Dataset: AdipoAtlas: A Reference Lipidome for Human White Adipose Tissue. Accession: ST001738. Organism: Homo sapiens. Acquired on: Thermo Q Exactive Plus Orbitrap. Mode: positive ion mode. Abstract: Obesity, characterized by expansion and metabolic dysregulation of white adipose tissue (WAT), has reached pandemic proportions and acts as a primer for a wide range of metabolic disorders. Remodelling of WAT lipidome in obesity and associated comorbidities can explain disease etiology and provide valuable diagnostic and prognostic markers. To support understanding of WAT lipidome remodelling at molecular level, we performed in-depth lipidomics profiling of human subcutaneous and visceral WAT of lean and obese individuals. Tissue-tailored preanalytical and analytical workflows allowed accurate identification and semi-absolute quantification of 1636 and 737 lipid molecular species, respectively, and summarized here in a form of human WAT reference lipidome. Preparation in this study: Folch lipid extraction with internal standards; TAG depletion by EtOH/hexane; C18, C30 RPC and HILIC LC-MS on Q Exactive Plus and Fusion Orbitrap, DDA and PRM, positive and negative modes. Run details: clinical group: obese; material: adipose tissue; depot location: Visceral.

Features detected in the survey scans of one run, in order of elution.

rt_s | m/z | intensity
635 | 216.923 | 6.5e5
635 | 388.342 | 1.5e6
636 | 146.980 | 4.7e6
636 | 416.373 | 8.2e5
636 | 419.313 | 7.8e5
636 | 394.301 | 7.8e5
636 | 397.331 | 7.0e5
636 | 681.494 | 6.9e5
636 | 259.190 | 5.1e5
637 | 177.055 | 1.4e6
637 | 414.358 | 5.2e5
637 | 141.000 | 3.6e6
637 | 659.983 | 5.2e5
638 | 159.011 | 1.1e6
638 | 456.368 | 9.2e5
638 | 223.096 | 7.4e5
638 | 439.342 | 4.8e5
639 | 358.308 | 2.3e6
639 | 214.095 | 1.1e6
639 | 659.481 | 7.0e5
639 | 217.089 | 9.1e5
640 | 199.189 | 1.7e6
640 | 374.282 | 8.2e5
640 | 319.300 | 5.5e5
641 | 177.055 | 1.5e6
642 | 637.468 | 8.2e5
642 | 403.357 | 6.4e5
643 | 146.980 | 4.5e6
643 | 214.085 | 8.7e5
645 | 342.337 | 1.3e6
646 | 214.085 | 9.6e5
647 | 325.310 | 1.4e6
647 | 615.455 | 7.0e5
647 | 350.305 | 5.7e5
649 | 214.095 | 1.0e6
649 | 359.316 | 7.2e5
651 | 141.000 | 3.6e6
651 | 103.956 | 1.5e6
651 | 423.347 | 1.4e6
651 | 397.271 | 8.6e5
651 | 593.442 | 6.6e5
653 | 214.085 | 1.0e6
653 | 125.986 | 1.1e6
654 | 348.347 | 4.7e5
655 | 214.085 | 8.9e5
655 | 223.096 | 7.1e5
656 | 571.429 | 7.2e5
656 | 146.980 | 4.6e6
657 | 338.342 | 1.0e6
657 | 216.923 | 7.6e5
658 | 141.000 | 3.6e6
658 | 177.055 | 1.4e6
658 | 214.084 | 9.9e5
659 | 102.092 | 2.9e6
660 | 141.000 | 3.3e6
660 | 549.416 | 6.3e5
661 | 214.085 | 1.0e6
661 | 288.922 | 1.7e6
661 | 629.098 | 5.2e5
662 | 103.956 | 1.3e6
662 | 214.084 | 1.2e6
663 | 146.980 | 4.8e6
663 | 362.342 | 5.1e5
664 | 629.433 | 5.0e5
665 | 223.096 | 7.6e5
665 | 527.403 | 6.4e5
665 | 614.757 | 6.2e5
666 | 141.000 | 3.6e6
666 | 226.951 | 2.3e6
667 | 614.423 | 5.9e5
668 | 214.084 | 1.0e6
668 | 505.390 | 5.2e5
669 | 223.096 | 7.5e5
669 | 100.076 | 5.8e6
669 | 542.432 | 5.8e5
670 | 125.986 | 1.2e6
670 | 158.964 | 6.5e5
671 | 312.326 | 7.1e5
671 | 141.000 | 3.5e6
671 | 600.082 | 6.4e5
672 | 177.055 | 1.4e6
672 | 480.402 | 5.2e5
673 | 159.011 | 1.1e6
673 | 100.076 | 5.8e6
673 | 214.095 | 9.8e5
674 | 599.748 | 6.4e5
674 | 463.378 | 2.1e6
676 | 103.956 | 1.4e6
676 | 476.329 | 4.9e5
677 | 100.076 | 5.8e6
677 | 105.954 | 6.9e5
677 | 324.326 | 7.2e5
677 | 459.302 | 5.0e5
677 | 585.407 | 4.7e5
678 | 214.084 | 1.2e6
678 | 223.096 | 7.2e5
678 | 100.076 | 5.8e6
678 | 356.909 | 6.0e5
679 | 585.072 | 5.6e5
679 | 537.387 | 4.7e5
683 | 141.000 | 3.2e6
683 | 159.011 | 1.1e6
683 | 214.084 | 1.1e6
683 | 433.331 | 4.7e5
685 | 824.565 | 6.1e5
686 | 368.425 | 5.3e5
687 | 141.000 | 3.4e6
688 | 159.011 | 1.1e6
690 | 803.053 | 5.7e5
691 | 141.000 | 3.7e6
691 | 118.065 | 2.1e6
691 | 177.055 | 1.6e6
691 | 158.964 | 7.0e5
691 | 219.174 | 5.4e5
691 | 568.457 | 4.7e5
693 | 214.095 | 9.9e5
693 | 435.347 | 7.6e5
693 | 424.897 | 5.2e5
693 | 802.552 | 6.1e5
694 | 114.092 | 1.3e6
697 | 149.023 | 1.6e6
697 | 145.986 | 5.3e5
697 | 100.076 | 5.7e6
698 | 141.000 | 3.5e6
698 | 549.409 | 6.7e5
699 | 780.539 | 5.8e5
701 | 220.934 | 1.2e6
701 | 441.297 | 9.7e5
702 | 146.980 | 4.8e6
702 | 759.027 | 4.9e5
703 | 159.011 | 1.2e6
703 | 298.310 | 7.5e5
704 | 391.288 | 6.8e5
704 | 758.525 | 5.9e5
705 | 103.956 | 1.4e6
705 | 502.344 | 5.9e5
705 | 102.092 | 3.6e6
706 | 223.096 | 7.7e5
707 | 283.206 | 4.1e6
707 | 223.133 | 6.1e5
707 | 737.014 | 4.9e5
708 | 146.980 | 4.8e6
708 | 214.084 | 1.2e6
709 | 141.000 | 3.7e6
709 | 214.085 | 9.4e5
710 | 312.326 | 2.1e6
710 | 736.512 | 5.8e5
710 | 714.499 | 5.1e5
710 | 937.579 | 4.9e5
711 | 146.980 | 4.5e6
712 | 877.794 | 4.8e6
712 | 215.089 | 1.2e6
712 | 410.399 | 7.6e5
712 | 410.318 | 6.9e5
712 | 466.366 | 4.2e6
712 | 430.416 | 2.4e6
713 | 103.956 | 1.2e6
713 | 518.379 | 6.0e5
715 | 149.023 | 1.6e6
716 | 146.980 | 4.8e6
717 | 177.055 | 1.6e6
721 | 146.980 | 4.7e6
722 | 461.329 | 6.1e5
722 | 934.640 | 4.2e6
722 | 939.595 | 3.4e6
722 | 955.569 | 3.1e6
722 | 114.092 | 1.3e6
722 | 427.357 | 6.6e5
723 | 164.921 | 7.8e5
723 | 141.000 | 3.4e6
727 | 214.084 | 1.2e6
727 | 217.089 | 8.7e5
727 | 159.030 | 7.8e5
727 | 160.023 | 5.7e5
728 | 103.956 | 1.5e6
728 | 118.065 | 2.1e6
729 | 159.011 | 1.3e6
729 | 367.318 | 4.7e5
730 | 146.980 | 4.1e6
730 | 214.095 | 1.2e6
730 | 339.340 | 8.1e5
730 | 141.000 | 3.7e6
731 | 125.986 | 1.2e6
731 | 160.023 | 6.1e5
732 | 118.065 | 2.2e6
732 | 338.351 | 2.2e6
732 | 419.315 | 1.9e6
733 | 338.331 | 4.1e6
733 | 101.079 | 7.1e5
733 | 494.418 | 6.0e5
733 | 472.436 | 5.8e5
733 | 338.324 | 7.2e5
734 | 383.399 | 3.3e6
734 | 376.297 | 2.3e6
735 | 146.980 | 4.2e6
735 | 214.085 | 1.2e6
735 | 355.368 | 1.1e6
735 | 223.096 | 7.7e5
735 | 463.378 | 7.2e5
735 | 433.331 | 5.6e5
735 | 403.357 | 5.5e5
735 | 338.352 | 3.6e6
735 | 338.333 | 2.6e6
735 | 338.327 | 2.0e6
735 | 338.357 | 1.3e6
735 | 678.686 | 9.5e5
735 | 338.321 | 9.1e5
735 | 356.371 | 5.1e5
736 | 114.092 | 1.3e6
736 | 338.546 | 5.3e5
736 | 339.334 | 1.1e6
737 | 321.315 | 4.8e6
737 | 102.092 | 3.1e6
737 | 318.228 | 1.1e6
737 | 447.383 | 9.3e5
737 | 384.403 | 8.8e5
737 | 337.511 | 7.0e5
737 | 339.172 | 6.3e5
737 | 338.138 | 6.3e5
737 | 422.294 | 5.7e5
737 | 214.084 | 1.2e6
737 | 480.405 | 7.5e5
738 | 125.986 | 1.2e6
738 | 303.304 | 7.1e5
739 | 338.140 | 4.8e5
740 | 338.362 | 5.8e5
741 | 409.331 | 6.0e5
742 | 223.096 | 8.6e5
743 | 177.055 | 1.6e6
743 | 214.095 | 1.1e6
745 | 146.980 | 4.8e6
745 | 214.084 | 9.1e5
745 | 220.934 | 8.8e5
745 | 223.096 | 7.9e5
746 | 312.326 | 3.8e6
746 | 445.329 | 6.0e5
746 | 470.420 | 8.8e5
747 | 492.402 | 1.1e6
747 | 216.923 | 7.7e5
748 | 565.404 | 1.1e6
749 | 146.980 | 4.7e6
749 | 486.363 | 7.6e5
750 | 159.011 | 1.2e6
750 | 141.000 | 3.6e6
750 | 121.966 | 7.5e5
751 | 485.360 | 2.9e6
751 | 226.951 | 2.8e6
751 | 214.084 | 1.2e6
752 | 445.367 | 3.9e6
753 | 442.425 | 9.6e5
753 | 214.084 | 8.6e5
753 | 216.923 | 8.1e5
753 | 464.407 | 7.6e5
753 | 424.334 | 6.7e5
756 | 214.095 | 9.1e5
756 | 214.084 | 1.1e6
756 | 214.084 | 1.1e6
756 | 223.096 | 8.1e5
757 | 159.011 | 1.1e6
758 | 356.909 | 6.7e5
759 | 141.000 | 3.6e6
759 | 103.956 | 1.5e6
760 | 997.580 | 8.8e5
760 | 223.096 | 7.8e5
760 | 976.650 | 1.8e6
760 | 463.378 | 1.5e6
760 | 981.606 | 8.8e5
760 | 165.091 | 6.2e5
760 | 501.334 | 5.3e5
762 | 480.405 | 7.4e5
763 | 216.923 | 7.6e5
763 | 464.382 | 4.9e5
763 | 141.000 | 3.5e6
763 | 177.055 | 1.6e6
763 | 223.096 | 8.3e5
764 | 199.189 | 1.6e6
765 | 214.095 | 8.3e5
767 | 223.096 | 7.7e5
768 | 214.095 | 8.0e5
770 | 184.073 | 1.1e6
771 | 214.084 | 1.1e6
772 | 737.481 | 1.0e6
772 | 685.468 | 5.8e5
773 | 214.095 | 9.2e5
774 | 461.399 | 5.3e5
775 | 669.494 | 5.9e6
775 | 184.073 | 1.3e6
775 | 844.518 | 8.7e5
775 | 896.531 | 4.8e5
776 | 118.065 | 2.1e6
776 | 141.000 | 3.9e6
776 | 103.956 | 1.2e6
777 | 177.055 | 1.6e6
777 | 223.096 | 8.2e5
778 | 100.076 | 5.5e6
779 | 146.980 | 4.5e6
779 | 419.352 | 1.9e6
779 | 366.373 | 8.4e5
780 | 159.011 | 1.2e6
780 | 118.065 | 1.9e6
781 | 223.096 | 7.9e5
781 | 146.980 | 4.4e6
782 | 164.013 | 9.6e5
784 | 141.000 | 3.6e6
786 | 159.011 | 1.2e6
786 | 103.956 | 1.4e6
786 | 214.084 | 1.1e6
786 | 223.096 | 8.0e5
788 | 125.986 | 1.0e6
789 | 405.303 | 8.3e5
790 | 102.092 | 3.9e6
790 | 164.013 | 9.6e5
790 | 223.096 | 8.8e5
790 | 146.980 | 4.6e6
792 | 214.094 | 8.6e5
793 | 473.360 | 5.6e5
793 | 352.357 | 5.6e5
794 | 177.055 | 1.7e6
796 | 141.000 | 3.8e6
797 | 103.956 | 1.4e6
797 | 215.089 | 1.3e6
797 | 683.468 | 7.3e5
797 | 383.331 | 5.6e5
797 | 146.980 | 4.9e6
798 | 177.055 | 1.5e6
799 | 159.011 | 1.4e6
799 | 223.096 | 8.7e5
799 | 118.065 | 2.2e6
799 | 626.499 | 1.9e6
800 | 682.465 | 1.7e6
800 | 165.091 | 8.1e5
800 | 734.479 | 4.8e5
801 | 461.399 | 4.8e5
801 | 214.095 | 1.3e6
801 | 103.956 | 1.3e6
801 | 492.441 | 8.8e5
801 | 160.023 | 5.4e5
802 | 141.000 | 3.5e6
802 | 463.378 | 6.2e5
803 | 485.339 | 1.2e6
803 | 177.055 | 1.8e6
803 | 121.966 | 7.0e5
804 | 223.096 | 8.3e5
806 | 103.956 | 1.5e6
806 | 214.084 | 1.2e6
807 | 431.352 | 1.3e6
808 | 177.055 | 1.6e6
808 | 159.011 | 1.5e6
810 | 164.013 | 9.9e5
810 | 419.352 | 4.7e5
811 | 121.966 | 7.1e5
811 | 424.897 | 6.4e5
812 | 220.934 | 1.1e6
813 | 670.467 | 8.9e5
814 | 447.383 | 2.5e6
814 | 125.986 | 1.1e6
815 | 141.000 | 3.7e6
815 | 489.441 | 1.5e6
815 | 100.076 | 5.9e6
815 | 223.096 | 8.8e5
815 | 216.923 | 8.2e5
816 | 511.424 | 7.2e5
816 | 490.445 | 5.4e5
817 | 146.980 | 4.8e6
817 | 696.483 | 6.1e5
817 | 214.084 | 1.2e6
817 | 215.089 | 1.1e6
817 | 121.966 | 7.9e5
817 | 105.954 | 6.2e5
819 | 159.011 | 1.4e6
819 | 159.030 | 7.7e5
820 | 441.301 | 7.8e5
821 | 223.096 | 8.3e5
821 | 121.966 | 7.8e5
821 | 214.085 | 1.1e6
822 | 419.319 | 1.7e6
822 | 356.909 | 6.7e5
823 | 164.921 | 8.6e5
824 | 214.084 | 1.2e6
827 | 146.980 | 4.5e6
827 | 223.096 | 8.3e5
829 | 105.954 | 6.8e5
829 | 216.923 | 8.6e5
830 | 141.000 | 3.8e6
831 | 214.084 | 1.2e6
831 | 223.096 | 8.5e5
832 | 216.923 | 8.2e5
833 | 570.443 | 4.8e5
834 | 146.980 | 4.7e6
834 | 177.055 | 1.7e6
835 | 141.000 | 3.7e6
836 | 216.923 | 8.1e5
836 | 362.926 | 5.0e5
837 | 214.084 | 1.1e6
837 | 159.030 | 7.7e5
839 | 158.964 | 7.5e5
840 | 159.011 | 1.4e6
840 | 103.956 | 1.4e6
840 | 121.966 | 7.1e5
840 | 141.000 | 3.9e6
